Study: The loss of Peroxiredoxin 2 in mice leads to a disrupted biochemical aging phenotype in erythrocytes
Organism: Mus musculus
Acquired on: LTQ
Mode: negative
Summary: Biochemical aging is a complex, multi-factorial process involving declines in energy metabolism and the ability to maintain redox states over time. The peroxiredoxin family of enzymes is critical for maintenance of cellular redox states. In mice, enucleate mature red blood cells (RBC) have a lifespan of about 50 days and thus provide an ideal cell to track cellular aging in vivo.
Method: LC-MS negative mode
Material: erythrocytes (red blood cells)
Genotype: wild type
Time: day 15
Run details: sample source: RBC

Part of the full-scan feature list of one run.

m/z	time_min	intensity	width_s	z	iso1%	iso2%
106.2	4.93	3.5e4	2	-	-	-
251.8	4.93	1.5e4	3	-	-	-
188.5	4.93	1.2e5	2	-	-	-
381.2	4.93	2.9e4	2	1	21	4
187.4	4.93	2.4e4	2	-	-	-
257.3	4.93	2.1e4	2	1	26	-
380.2	4.93	1.4e4	2	-	-	-
171.2	4.96	6.8e4	2	-	-	-
297.3	4.96	1.9e4	2	-	-	-
645.1	5.01	1.8e4	1	1	33	11
106.0	5.01	1.4e4	4	-	-	-
474.7	5.02	4.9e4	2	1	11	-
412.8	5.02	3.0e4	1	1	12	-
339.3	5.02	2.5e4	2	-	-	-
257.2	5.05	1.4e4	3	1	26	-
407.4	5.06	2.0e4	2	1	31	-
291.9	5.07	2.7e4	2	-	-	-
279.2	5.07	2.6e4	2	1	16	-
211.2	5.07	1.6e4	2	-	-	-
447.2	5.07	1.5e4	1	1	26	-
271.2	5.07	4.4e4	1	1	19	7
339.2	5.08	7.5e4	2	1	26	-
377.8	5.10	3.5e4	2	1	20	6
269.2	5.10	3.0e4	2	-	-	-
341.2	5.11	4.9e4	2	1	25	11
316.3	5.11	1.6e4	2	-	-	-
335.0	5.11	1.4e4	2	1	31	-
277.2	5.12	2.9e5	2	1	16	-
338.7	5.12	1.3e5	1	-	-	-
185.2	5.12	3.3e4	14	-	-	-
149.2	5.13	3.4e4	2	-	-	-
353.2	5.13	2.2e4	2	1	20	-
310.8	5.14	2.7e5	2	1	16	-
249.2	5.14	2.5e5	2	1	15	5
194.1	5.14	2.8e4	2	1	17	-
310.3	5.15	2.1e4	2	-	-	-
742.2	5.15	4.5e4	2	1	44	-
370.8	5.15	1.5e4	2	1	28	-
362.9	5.16	1.6e4	4	1	39	-
362.6	5.17	1.6e4	4	-	-	-
317.2	5.17	1.9e5	2	-	-	-
367.2	5.17	7.7e4	2	1	26	-
726.2	5.17	2.9e4	3	1	42	16
266.4	5.17	1.9e4	2	-	-	-
378.6	5.17	1.7e4	3	-	-	-
290.2	5.18	2.4e4	1	-	-	-
402.2	5.20	2.8e4	2	-	-	-
463.8	5.20	2.4e4	3	-	-	-
241.2	5.20	2.4e4	3	-	-	-
222.4	5.21	2.9e4	2	1	19	8
398.1	5.21	1.5e4	2	-	-	-
199.2	5.22	4.4e5	2	1	13	2
381.3	5.22	2.8e5	3	1	23	-
367.3	5.23	2.9e4	2	-	-	-
330.6	5.23	2.9e4	8	-	-	-
359.3	5.23	1.6e4	2	1	27	-
646.1	5.24	2.7e5	2	1	41	10
632.0	5.24	5.5e4	2	1	40	14
322.5	5.24	3.5e4	2	-	-	-
315.4	5.24	2.5e4	2	-	-	-
644.1	5.24	1.7e4	2	-	-	-
569.1	5.24	1.7e4	2	1	35	12
235.2	5.24	1.6e4	2	-	-	-
323.3	5.24	1.5e4	2	-	-	-
826.9	5.25	6.9e4	3	1	60	-
488.3	5.25	6.2e4	2	1	15	-
269.3	5.25	3.5e4	2	1	27	-
760.4	5.25	1.6e4	2	1	36	-
289.2	5.25	1.4e4	3	-	-	-
456.6	5.25	1.4e6	2	1	18	3
455.8	5.25	3.1e5	3	-	-	-
412.9	5.25	2.7e5	2	1	24	8
474.7	5.25	6.0e4	2	1	30	-
412.2	5.25	5.4e4	2	-	-	-
395.4	5.25	4.3e4	3	1	28	-
455.1	5.25	2.7e4	3	-	-	-
442.6	5.25	1.9e4	3	-	-	-
265.3	5.26	4.3e4	1	1	17	-
419.0	5.26	2.4e4	2	1	18	-
443.2	5.26	2.1e4	2	-	-	-
397.3	5.26	1.9e4	2	-	-	-
357.2	5.26	1.4e4	4	-	-	-
297.3	5.27	6.4e4	4	1	24	-
250.4	5.27	3.5e4	2	-	-	-
358.8	5.27	3.4e4	2	-	-	-
791.9	5.27	1.5e4	3	-	-	-
225.2	5.28	6.2e4	2	1	14	-
296.4	5.28	2.3e4	3	-	-	-
295.4	5.28	1.8e4	5	-	-	-
744.4	5.28	1.5e4	5	-	-	-
249.3	5.28	1.4e4	5	-	-	-
426.2	5.28	2.0e5	3	-	-	-
274.2	5.28	3.5e4	2	-	-	-
172.4	5.28	2.0e4	4	-	-	-
286.2	5.28	1.6e4	2	-	-	-
341.3	5.28	1.5e4	2	-	-	-
401.1	5.28	1.4e4	3	-	-	-
213.2	5.29	4.3e7	2	1	12	1
426.9	5.29	4.2e6	2	1	25	4
258.9	5.29	3.0e5	2	1	14	3
